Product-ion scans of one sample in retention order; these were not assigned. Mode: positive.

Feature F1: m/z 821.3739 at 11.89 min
132.995|8.6
158.967|10.6
161.112|10.8
183.065|9.4
207.132|10.8
218.924|14.9
226.951|56.4
265.964|16.6
294.940|10.6
320.953|10.2
336.147|10.0
341.069|11.0
343.089|10.4
362.927|9.2
417.480|9.0
420.882|8.4
423.881|8.8
430.931|13.9
433.320|10.2
468.305|10.6
469.917|10.6
482.953|11.5
530.862|9.6
550.006|8.6
575.136|11.5
608.893|11.9
634.853|8.8
685.441|100.0
686.438|57.9
687.439|13.9
687.482|9.2
688.408|10.4
688.445|13.7
770.861|9.8
808.050|10.4
819.489|8.6

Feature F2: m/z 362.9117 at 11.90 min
90.977|11.8
158.964|100.0
179.143|19.9
193.090|10.3
226.950|37.0
227.962|10.8
230.061|56.2
231.210|5.0
232.058|8.4
238.853|7.5
240.032|10.6
240.054|23.1
241.057|9.4
242.048|13.0
255.083|5.8
312.061|10.3
350.190|11.5
360.310|3.8
361.253|14.4

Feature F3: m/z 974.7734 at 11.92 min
158.964|11.0
181.092|8.5
200.950|10.0
226.954|53.0
227.947|7.9
294.947|22.4
309.132|7.7
313.180|7.5
356.189|8.7
362.929|27.9
362.997|9.2
375.340|8.0
421.905|9.2
422.863|9.2
422.920|13.0
430.918|100.0
431.921|9.9
451.162|8.7
498.903|70.4
499.917|10.0
527.910|13.9
566.802|10.4
566.887|58.7
588.893|7.9
634.872|15.2
634.888|21.2
635.944|7.9
667.837|7.9
687.440|8.5
701.448|10.7
702.413|7.5
702.867|20.1
703.906|8.4
706.856|11.5
770.861|16.6
839.842|7.7

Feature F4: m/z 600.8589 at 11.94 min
158.964|35.3
218.925|14.6
226.951|100.0
227.950|21.8
228.955|13.2
243.942|15.1
244.957|15.1
265.957|12.0
268.949|9.6
273.197|15.8
294.945|17.1
313.035|10.7
327.898|9.6
328.980|10.7
329.088|9.6
329.898|10.4
352.925|15.6
361.167|13.5
362.930|22.1
363.923|12.2
400.211|13.0
425.901|11.2
430.913|64.4
434.889|14.6
447.892|14.8
455.327|13.2
476.865|12.2
498.903|41.0
507.243|12.5
533.040|9.1
541.389|17.7
542.876|9.4
562.125|9.6
566.903|12.5
569.904|13.5
598.524|9.9

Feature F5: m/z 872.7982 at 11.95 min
158.968|16.9
226.953|100.0
227.957|12.4
265.953|12.8
294.944|37.5
354.974|14.5
359.914|9.7
361.342|10.0
362.923|23.5
363.946|9.7
401.935|12.8
409.087|9.0
430.907|18.1
498.899|18.8
499.910|10.4
557.892|8.1
566.884|13.3
573.169|8.1
585.918|10.9
598.860|9.3
599.874|8.1
600.868|11.2
614.423|11.9
624.866|11.2
634.863|9.0
650.861|8.6
669.180|9.3
702.878|25.2
741.867|8.6
770.847|9.3
774.621|9.3
809.032|8.3
838.798|13.1
838.866|9.3
840.818|10.9
865.604|9.0

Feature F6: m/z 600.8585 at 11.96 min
158.965|26.0
226.953|100.0
227.958|14.6
229.160|5.8
265.959|9.5
294.945|10.7
297.041|7.0
326.890|13.4
331.229|9.0
336.926|13.8
356.903|12.6
362.930|51.5
363.176|6.3
363.301|15.1
363.946|10.9
365.874|11.4
371.173|11.9
377.248|9.9
387.016|10.7
394.882|9.7
396.886|10.7
429.296|6.3
430.916|39.1
432.916|10.2
439.220|7.5
447.884|10.7
466.096|6.8
466.238|12.1
490.869|8.0
498.875|9.9
498.915|11.7
499.781|15.1
499.910|9.7
566.885|28.6
573.131|7.0
598.500|7.5

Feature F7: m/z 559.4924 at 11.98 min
129.986|39.0
132.986|36.0
137.059|33.8
148.934|27.9
158.966|72.1
197.982|50.0
200.946|63.2
216.926|68.4
218.926|46.3
226.953|100.0
230.935|47.1
242.949|31.6
271.893|25.0
278.107|34.6
278.227|33.8
280.742|39.0
294.960|33.1
298.905|32.4
338.250|34.6
360.300|36.8
362.941|25.0
371.917|33.1
402.313|25.0
413.301|30.9
431.349|40.4
443.314|32.4
445.378|29.4
480.850|30.9
485.352|21.3
502.869|30.1
504.741|33.8
517.524|30.9
555.254|22.8
557.375|33.8
557.427|24.3
557.479|27.9

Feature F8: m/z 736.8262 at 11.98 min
158.963|24.0
226.952|100.0
228.956|15.8
244.960|15.3
265.967|10.9
294.944|27.1
298.948|18.6
312.916|13.9
319.694|10.9
336.926|12.6
362.930|43.7
364.934|11.5
378.901|10.9
396.161|10.7
401.403|11.2
404.816|11.5
405.332|18.8
422.327|11.5
430.913|68.3
432.927|12.6
436.851|13.1
464.916|11.7
469.959|12.6
498.908|18.8
530.870|13.4
540.876|10.4
548.419|13.7
548.931|10.7
566.889|24.9
568.913|11.7
591.350|10.7
604.964|13.4
634.879|13.9
702.720|10.4
702.865|41.0
734.779|11.7

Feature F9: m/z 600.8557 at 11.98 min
106.948|12.5
153.131|11.3
158.964|36.5
158.996|9.6
160.049|8.6
165.057|7.8
200.955|8.8
216.925|9.6
217.104|8.6
226.952|100.0
227.954|12.3
252.101|8.0
265.963|7.8
270.984|7.8
286.985|10.1
294.942|17.2
295.154|9.0
335.193|8.4
362.924|31.0
363.924|9.0
364.938|10.5
368.903|11.3
397.226|7.6
399.221|9.0
406.154|5.3
430.913|13.8
431.927|13.5
434.910|8.0
463.235|11.9
467.206|11.7
473.356|8.8
505.340|5.7
532.076|5.7
533.215|6.0
543.476|12.7
597.498|8.4

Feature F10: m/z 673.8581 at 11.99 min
82.039|12.6
129.988|36.7
158.963|39.1
197.980|11.0
200.954|42.0
218.055|11.8
226.950|50.9
228.959|10.8
265.962|100.0
266.973|12.3
268.939|11.8
294.944|11.8
297.045|11.5
302.216|9.7
324.093|17.3
333.992|16.3
336.930|26.5
362.930|13.4
379.905|14.7
404.923|18.4
429.255|10.8
430.906|14.4
434.429|10.0
437.180|18.1
438.191|14.7
440.172|11.5
443.917|10.8
472.905|11.0
517.456|9.7
556.859|10.5
572.860|10.2
574.862|11.8
585.591|11.3
587.504|11.0
603.497|12.6
656.546|13.4

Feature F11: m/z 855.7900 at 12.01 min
226.951|100.0
227.960|19.7
239.962|13.0
265.959|20.5
294.932|15.0
336.941|23.1
353.165|17.3
362.922|34.1
378.908|28.0
379.915|42.5
380.956|14.7
404.928|15.0
405.920|15.9
417.934|19.4
430.914|27.2
430.956|13.9
432.970|13.6
446.906|19.9
446.983|12.7
447.905|14.5
448.900|19.1
472.906|12.7
483.398|15.0
498.900|18.8
529.028|14.2
566.859|15.6
566.907|25.4
583.888|20.8
583.988|19.1
667.051|13.6
673.905|13.9
676.877|21.4
741.869|14.5
771.866|15.0
804.821|15.6
812.853|14.7

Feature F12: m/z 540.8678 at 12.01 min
90.980|22.7
109.101|14.0
129.989|23.7
135.003|26.8
138.139|14.8
141.126|11.7
155.142|8.9
158.965|25.5
158.992|8.2
174.953|6.9
197.988|8.9
200.953|100.0
201.072|4.8
201.244|4.8
201.894|8.2
226.952|27.1
227.032|4.1
227.846|4.1
237.103|16.6
264.261|10.2
265.969|15.3
268.954|13.5
269.088|9.9
270.975|9.4
282.285|14.0
283.280|13.0
299.864|6.9
300.319|7.7
336.926|29.9
439.229|13.5
477.157|8.2
480.309|13.0
504.343|12.8
539.322|11.0

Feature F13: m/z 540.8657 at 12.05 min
129.987|14.4
135.003|7.3
135.028|11.1
158.968|12.3
159.112|3.3
163.151|7.3
170.984|6.3
197.973|9.2
200.951|100.0
200.985|9.6
201.095|3.3
201.152|5.9
226.954|18.4
227.961|11.1
243.939|8.4
265.957|9.4
266.106|7.7
266.957|10.3
267.052|8.8
268.945|5.2
270.271|5.9
270.975|7.5
271.054|10.0
281.273|14.0
282.309|6.9
307.076|10.7
315.906|9.2
336.937|17.4
339.074|7.9
483.376|11.1

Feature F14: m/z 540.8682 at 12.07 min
90.979|11.3
129.986|17.2
130.989|9.4
132.992|6.7
151.114|9.4
158.964|28.9
160.970|9.8
162.048|9.6
174.941|6.1
179.149|11.3
183.097|11.1
197.974|10.4
200.952|100.0
201.954|10.7
223.128|11.3
226.950|40.9
249.119|9.6
251.246|7.0
253.257|13.7
263.241|9.6
265.960|7.6
282.276|7.8
304.966|11.3
310.914|9.1
315.100|6.1
375.110|4.1
375.928|10.9
379.366|10.7
404.240|9.4
471.354|7.8
476.310|6.1
502.464|11.5
512.930|7.8
535.308|8.7

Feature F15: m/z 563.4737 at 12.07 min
90.978|4.4
158.963|25.3
185.044|4.2
189.162|4.2
200.948|6.9
220.925|2.6
226.951|100.0
227.015|2.8
227.968|5.0
232.214|2.9
246.903|3.2
247.250|3.2
265.954|3.9
282.981|5.4
291.148|3.2
294.936|4.1
307.250|2.4
321.241|3.3
330.840|2.9
352.893|2.7
352.998|2.9
357.273|2.9
362.920|3.3
362.980|4.6
378.851|5.7
430.915|3.6
431.320|2.4
441.330|2.7
445.371|4.8
446.370|2.9
459.389|2.6
488.901|3.9
498.914|4.1
560.513|6.0
561.461|4.0
561.537|3.3

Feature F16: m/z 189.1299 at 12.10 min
94.065|19.4
106.072|16.4
115.050|37.9
117.063|15.2
118.066|22.4
128.963|17.9
134.097|100.0
135.091|18.8
136.078|11.6
136.123|4.8
145.077|15.8
148.106|13.1
149.086|13.1
149.122|39.1
150.133|12.8
160.115|12.8
161.107|15.2
174.113|16.1
174.130|27.5
175.073|6.3
175.123|12.8

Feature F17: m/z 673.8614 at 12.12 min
129.988|33.6
130.987|14.9
136.116|20.5
158.965|16.1
197.975|12.6
200.950|72.8
209.104|17.5
226.950|59.7
227.949|12.3
265.960|100.0
267.964|13.2
268.943|17.8
294.971|13.5
307.216|13.5
329.885|13.2
336.928|55.0
365.095|15.2
395.264|16.4
399.242|16.1
401.919|16.4
404.920|14.9
420.896|16.7
434.895|15.2
437.151|12.9
447.907|12.6
462.890|18.4
488.844|12.6
494.055|15.8
515.891|13.2
522.594|12.9
529.413|12.6
556.836|15.5
569.446|12.6
575.493|13.5
631.262|12.9
667.108|14.0

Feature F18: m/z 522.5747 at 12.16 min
158.968|64.9
183.061|58.1
193.079|100.0
200.945|54.1
226.949|67.6
230.929|89.2
247.130|50.0
256.264|39.2
270.323|37.8
271.981|62.2
275.151|51.4
289.875|74.3
334.271|63.5
371.172|54.1
377.263|70.3
392.217|55.4
405.916|39.2
481.329|63.5
483.379|39.2
492.876|69.0
509.162|51.4
511.504|77.0
514.258|59.5
515.057|58.1
517.521|46.0
519.044|51.4
519.506|46.0
520.332|82.5
520.430|52.7
520.577|58.1
521.000|40.6

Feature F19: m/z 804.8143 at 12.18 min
158.960|18.0
200.959|10.4
226.948|100.0
243.145|8.2
265.959|12.5
294.935|21.7
362.923|43.6
363.938|9.0
406.956|7.6
430.905|30.3
431.895|10.6
447.929|13.5
464.961|10.4
498.897|24.7
522.591|9.8
537.897|18.4
539.158|10.4
563.913|9.2
566.898|27.0
584.871|7.0
599.092|8.2
599.857|9.8
601.915|9.2
602.516|7.4
602.785|10.8
634.881|24.7
739.130|7.2
741.866|8.6
760.826|10.2
770.830|8.6
770.865|7.8
778.077|10.8
801.494|8.6
801.601|7.6
802.447|7.4
802.706|8.0

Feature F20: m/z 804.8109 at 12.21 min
158.961|32.3
226.951|100.0
227.042|14.3
256.950|16.6
265.957|17.3
294.942|20.8
295.764|15.6
304.970|16.0
310.002|13.7
316.111|14.3
362.920|16.3
363.928|16.3
398.042|13.7
401.928|17.6
408.267|14.0
430.912|62.5
431.911|15.6
431.973|18.6
446.874|23.8
490.883|14.7
498.899|28.7
529.921|15.0
529.971|14.7
537.894|17.6
566.884|29.0
582.863|13.7
626.848|15.6
634.854|17.3
635.896|14.7
643.843|13.7
667.164|13.7
702.856|28.0
704.873|15.0
735.615|13.7
770.862|29.3
801.593|15.3

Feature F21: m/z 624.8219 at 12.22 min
129.984|11.9
150.977|17.6
158.961|53.4
200.951|12.2
202.960|17.6
216.922|73.4
217.125|13.4
218.915|12.8
226.954|100.0
227.951|15.5
230.933|18.5
241.062|12.8
243.934|13.4
244.915|12.8
265.964|25.7
270.972|11.6
284.907|13.7
336.929|13.1
337.939|14.6
341.358|18.5
348.982|13.7
349.227|15.5
352.896|14.3
353.132|12.2
355.188|12.2
362.939|21.2
377.175|14.9
404.919|23.9
424.875|11.9
434.886|12.8
472.913|19.1
507.217|13.1
541.904|11.9
559.477|10.7
562.371|10.2
594.412|24.2

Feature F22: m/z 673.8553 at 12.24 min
129.984|24.5
158.963|38.8
160.973|11.2
167.005|13.3
197.974|16.8
200.951|40.8
226.952|100.0
233.108|12.8
246.141|8.7
251.083|11.7
264.930|8.4
265.963|44.9
268.851|11.2
268.943|9.2
295.197|10.2
306.157|12.2
313.179|18.9
336.927|24.5
362.928|8.4
395.898|11.0
400.075|9.2
401.933|16.3
401.968|11.0
420.873|11.2
428.211|14.3
430.916|14.3
447.899|8.4
472.904|8.9
491.913|11.0
506.856|8.4
511.927|11.5
514.885|13.3
551.515|8.9
607.039|13.0
645.119|8.9
656.507|10.5

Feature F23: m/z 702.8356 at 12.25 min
129.989|2.1
158.970|5.2
172.961|1.4
174.954|1.7
226.168|1.3
226.960|100.0
227.961|3.7
228.964|4.5
249.166|1.6
262.200|1.8
284.915|1.3
294.207|1.8
294.952|9.8
295.955|2.1
296.996|1.5
336.003|1.6
360.984|1.6
361.907|1.4
362.942|26.0
363.021|1.5
363.946|2.0
364.954|1.4
366.911|1.5
371.250|1.5
429.319|1.7
430.932|16.4
431.930|2.6
433.946|1.5
434.427|1.9
481.355|1.7
498.925|3.9
499.931|1.8
540.917|1.6
542.895|1.4
566.905|1.9
612.876|1.4

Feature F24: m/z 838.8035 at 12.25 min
158.969|14.2
173.079|4.5
226.958|57.7
227.965|4.2
294.951|10.1
295.947|3.6
299.058|3.3
310.930|3.3
312.191|4.2
320.189|3.8
336.959|3.4
362.941|61.2
363.944|15.6
364.945|6.0
375.943|4.5
392.262|3.4
406.970|3.6
430.932|100.0
431.930|10.8
432.941|5.0
443.948|3.6
445.489|3.7
495.690|5.8
498.920|20.3
499.922|4.2
538.365|5.3
566.917|12.9
634.898|10.0
702.880|7.7
708.855|3.9
767.584|3.3
770.883|3.3
793.640|3.4
811.348|3.8
820.444|3.3
836.719|3.3

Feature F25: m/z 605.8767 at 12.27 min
158.966|12.5
174.943|13.8
197.981|32.5
198.965|18.7
199.988|18.7
200.884|12.5
200.961|100.0
209.162|13.1
221.985|16.3
226.963|70.6
227.964|18.7
228.972|15.9
236.177|18.0
242.052|17.0
242.938|22.5
265.975|33.2
266.985|13.5
267.167|15.2
298.002|17.7
301.219|18.0
301.914|14.5
302.980|16.6
333.130|19.7
336.945|31.8
337.113|23.2
362.945|19.7
378.909|17.7
439.273|13.1
482.063|17.3
493.579|13.8
514.918|17.0
521.594|16.3
556.853|13.1
585.364|19.7
603.438|17.7
603.624|16.6

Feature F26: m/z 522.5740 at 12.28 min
106.961|44.7
150.135|33.3
158.982|42.1
162.966|36.0
184.913|39.5
195.118|31.6
200.985|36.0
208.975|53.5
220.122|37.7
222.179|33.3
226.973|100.0
237.128|29.8
265.176|36.0
298.945|30.7
321.202|30.7
339.945|39.5
351.248|34.2
384.141|31.6
385.230|32.5
407.280|52.6
457.365|47.4
489.810|24.6
496.559|27.2
514.774|42.1
516.839|35.1
517.156|26.3
518.334|24.6
520.443|35.1
520.661|32.5
521.015|32.5

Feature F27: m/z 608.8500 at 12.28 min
158.976|14.9
198.006|16.7
200.974|83.3
226.979|49.9
227.976|24.8
228.982|16.7
242.953|15.5
251.022|13.0
265.991|100.0
268.163|12.4
271.013|17.3
294.966|34.1
305.027|21.1
313.065|15.2
336.961|47.4
362.965|18.9
365.189|12.1
378.936|16.1
379.944|17.3
401.980|12.7
402.986|18.0
404.953|43.0
405.038|11.8
406.999|13.9
430.962|26.6
437.291|13.6
461.447|17.3
469.989|14.2
473.968|19.2
498.975|13.6
516.957|12.7
525.399|14.9
565.535|14.9
566.947|18.3
572.914|14.2
583.963|13.6

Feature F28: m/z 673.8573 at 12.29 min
106.963|12.4
130.002|17.1
132.998|12.9
158.980|23.8
198.000|14.0
200.975|76.5
216.944|13.2
226.976|100.0
242.952|11.4
265.990|80.6
294.970|23.3
298.013|11.9
298.931|11.1
301.144|9.8
336.963|40.1
337.001|10.6
343.204|12.9
362.961|28.7
401.210|11.4
401.990|17.3
402.247|10.3
402.990|15.2
430.976|16.3
435.138|14.5
436.917|17.6
437.229|12.9
445.042|9.8
447.956|14.0
459.944|9.3
465.269|11.4
467.943|12.7
488.916|9.6
505.925|9.8
604.464|14.7
657.537|10.9
671.667|9.6

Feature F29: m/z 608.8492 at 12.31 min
158.992|18.7
198.010|16.0
200.988|71.8
226.995|100.0
228.000|16.3
237.175|12.6
249.202|13.6
266.007|56.1
267.011|33.0
268.992|16.0
294.983|17.0
295.144|18.0
312.112|15.0
334.000|21.1
336.987|52.1
337.983|18.0
362.231|13.6
362.992|15.6
374.016|18.0
378.959|18.4
379.052|17.3
379.986|15.0
402.010|15.6
403.102|11.9
404.992|26.2
430.986|11.9
434.974|20.4
445.077|12.6
449.409|12.6
463.466|16.0
472.982|14.3
498.977|17.3
515.994|13.3
540.989|12.6
547.056|13.3
606.652|12.9

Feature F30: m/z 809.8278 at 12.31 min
90.994|25.8
150.159|79.4
158.995|17.3
201.002|25.8
226.990|46.8
242.979|21.0
266.012|100.0
267.012|56.4
268.026|20.2
294.988|36.7
296.003|22.2
308.001|17.3
334.011|32.3
336.988|30.2
344.302|21.4
352.958|25.4
362.994|33.1
402.007|63.3
404.991|61.7
420.967|19.8
430.995|29.0
444.001|18.1
447.995|24.2
470.009|46.0
473.001|18.5
503.984|23.4
516.958|19.8
538.019|20.6
584.013|24.2
604.957|17.7
634.992|22.2
646.939|24.2
719.995|19.4
771.215|18.5
773.024|19.4
776.975|20.2

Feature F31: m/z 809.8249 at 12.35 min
135.109|15.0
150.129|31.2
150.151|15.6
151.133|16.2
158.958|15.6
200.945|15.6
226.950|100.0
227.952|26.5
265.960|34.3
266.963|16.8
289.096|17.8
294.933|26.2
333.944|17.8
336.924|39.3
362.930|21.5
376.328|17.4
404.914|48.3
429.226|15.0
430.931|23.4
431.916|16.8
432.911|20.3
468.923|15.9
469.931|23.0
472.901|28.0
498.896|23.7
514.877|14.6
540.910|15.3
624.835|14.6
664.974|15.3
672.885|14.6
692.813|17.1
709.142|18.1
719.850|17.1
723.689|18.4
786.830|17.1
807.575|18.7

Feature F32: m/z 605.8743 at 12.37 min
90.975|16.5
129.988|14.8
158.961|21.5
184.070|19.5
197.972|17.2
198.979|13.8
200.951|92.2
201.957|21.5
226.951|100.0
230.924|14.5
238.040|19.2
240.052|15.8
265.961|62.6
266.954|19.5
269.020|18.5
282.312|13.8
289.256|14.1
303.009|19.9
317.241|12.1
335.008|21.9
336.925|49.8
361.309|18.5
364.167|12.8
375.931|12.1
380.953|12.8
403.927|18.2
404.900|22.6
417.300|17.2
417.336|19.2
423.117|14.1
429.383|16.8
443.917|17.8
535.230|15.1
536.238|15.1
545.472|14.1
603.499|16.8

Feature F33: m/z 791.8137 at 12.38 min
158.964|23.7
158.997|18.0
200.949|12.8
206.044|15.8
215.109|13.4
216.914|12.8
226.947|100.0
265.959|14.4
294.931|18.0
306.246|12.8
336.919|14.2
339.173|12.3
362.923|13.4
364.927|11.7
379.951|14.2
380.902|14.7
380.930|12.5
430.913|49.3
446.883|12.3
447.935|13.9
452.254|21.3
470.934|14.7
498.905|40.9
499.901|12.0
500.903|13.4
516.473|15.3
522.596|26.1
523.578|13.6
566.884|20.7
583.872|13.1
634.920|14.2
678.982|13.1
702.851|19.1
741.867|14.2
744.864|24.3
787.652|11.7

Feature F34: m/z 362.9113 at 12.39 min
90.974|20.9
91.032|5.1
145.010|15.4
158.964|100.0
159.112|6.1
184.111|15.1
205.108|18.3
212.044|18.3
217.031|12.2
226.952|45.7
230.060|70.8
231.061|18.3
232.058|32.5
233.879|9.6
240.057|43.1
242.054|19.0
243.049|5.5
301.953|5.1
312.083|16.7
343.213|12.9
358.975|22.2
360.175|10.6
360.217|11.9

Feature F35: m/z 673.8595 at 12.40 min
107.964|14.3
128.949|14.7
129.986|16.6
135.006|18.6
150.132|14.3
158.962|42.3
163.034|22.5
197.967|16.6
200.953|75.2
216.914|13.7
226.952|100.0
242.919|16.3
264.929|18.2
264.961|13.7
265.960|88.6
265.996|17.3
266.960|27.4
268.936|40.1
294.940|13.7
304.971|16.0
336.932|42.7
362.914|13.7
401.925|33.2
402.161|15.0
430.919|14.0
438.854|13.7
473.170|18.6
489.878|14.0
495.452|16.6
505.228|13.7
508.939|19.9
532.562|15.6
537.903|16.3
548.437|15.0
604.440|16.9
641.204|14.7

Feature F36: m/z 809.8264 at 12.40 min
150.125|30.4
158.962|26.6
200.951|28.2
209.075|16.0
217.005|15.4
226.952|100.0
242.928|13.5
265.963|67.4
269.961|14.7
283.095|15.4
294.934|13.8
310.170|20.7
323.154|20.7
333.938|16.3
336.926|29.2
352.910|13.5
362.927|50.8
372.958|13.8
401.932|35.4
405.148|18.2
405.922|13.8
430.914|60.8
446.893|16.3
447.911|19.8
469.926|30.1
472.911|38.9
498.894|14.7
523.630|15.7
537.903|27.0
540.877|25.4
540.905|15.4
587.190|15.1
638.853|20.4
671.916|14.1
715.874|16.0
719.852|14.4

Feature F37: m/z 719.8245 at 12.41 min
107.968|15.5
120.984|13.7
129.980|12.8
158.955|13.0
200.948|10.2
226.949|100.0
226.978|15.5
227.953|10.0
242.924|22.3
242.962|12.8
243.939|27.4
249.172|10.7
265.960|20.7
294.936|27.6
336.930|12.1
339.973|12.3
341.247|11.1
351.227|13.9
362.921|26.9
366.916|10.0
372.981|10.9
375.928|13.7
378.926|16.9
422.863|9.7
430.913|9.7
440.222|16.5
469.920|19.5
472.902|9.7
518.977|14.8
566.878|13.0
567.906|12.8
586.520|10.2
673.924|9.7
717.328|10.9
717.685|10.2
719.829|10.4

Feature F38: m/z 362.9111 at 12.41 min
90.978|29.0
158.965|100.0
161.132|16.9
193.119|8.9
226.956|20.4
228.039|7.2
230.060|15.4
232.057|8.9
233.058|8.9
240.055|22.6
242.054|12.1
274.097|13.0
305.154|4.9
305.237|7.4
347.192|7.4
350.188|6.0
361.177|8.0
361.374|7.6

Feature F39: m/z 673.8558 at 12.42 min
158.965|31.7
200.953|60.7
216.917|13.5
226.952|100.0
265.960|45.2
267.055|14.2
268.942|15.5
294.919|11.2
302.095|12.7
308.990|12.2
311.117|11.2
311.937|15.2
313.171|12.5
322.977|10.2
336.926|21.0
336.996|11.7
337.062|16.0
337.925|11.5
356.074|10.2
362.922|15.7
378.892|10.2
430.917|24.5
444.996|11.5
447.906|12.0
447.952|15.0
451.155|12.7
504.857|11.0
523.585|14.2
534.447|10.2
539.423|12.2
540.899|10.2
565.486|13.2
566.883|13.7
571.879|11.2
597.843|11.5
607.654|11.0

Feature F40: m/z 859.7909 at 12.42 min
90.983|17.6
197.967|16.6
209.107|14.1
226.950|100.0
228.776|11.2
228.975|13.4
265.968|18.2
271.110|17.9
277.173|12.8
310.910|11.5
336.938|12.5
362.925|24.6
379.909|17.2
404.928|15.6
430.912|25.6
447.906|22.4
472.905|18.5
498.905|14.4
515.909|13.7
517.990|13.1
521.234|20.8
537.908|12.5
540.200|23.3
540.922|14.7
559.520|20.4
566.878|14.7
584.869|14.4
592.507|12.1
635.884|12.1
651.872|12.8
653.423|12.8
702.863|16.9
709.356|12.5
760.829|11.5
827.304|12.1
838.850|25.6

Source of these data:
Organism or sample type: Acropora yongei
MS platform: maXis
Extract: 70% methanol
Material: coral tissue extract
Method: C18 UPLC, positive ESI, maXis Q-TOF
Title: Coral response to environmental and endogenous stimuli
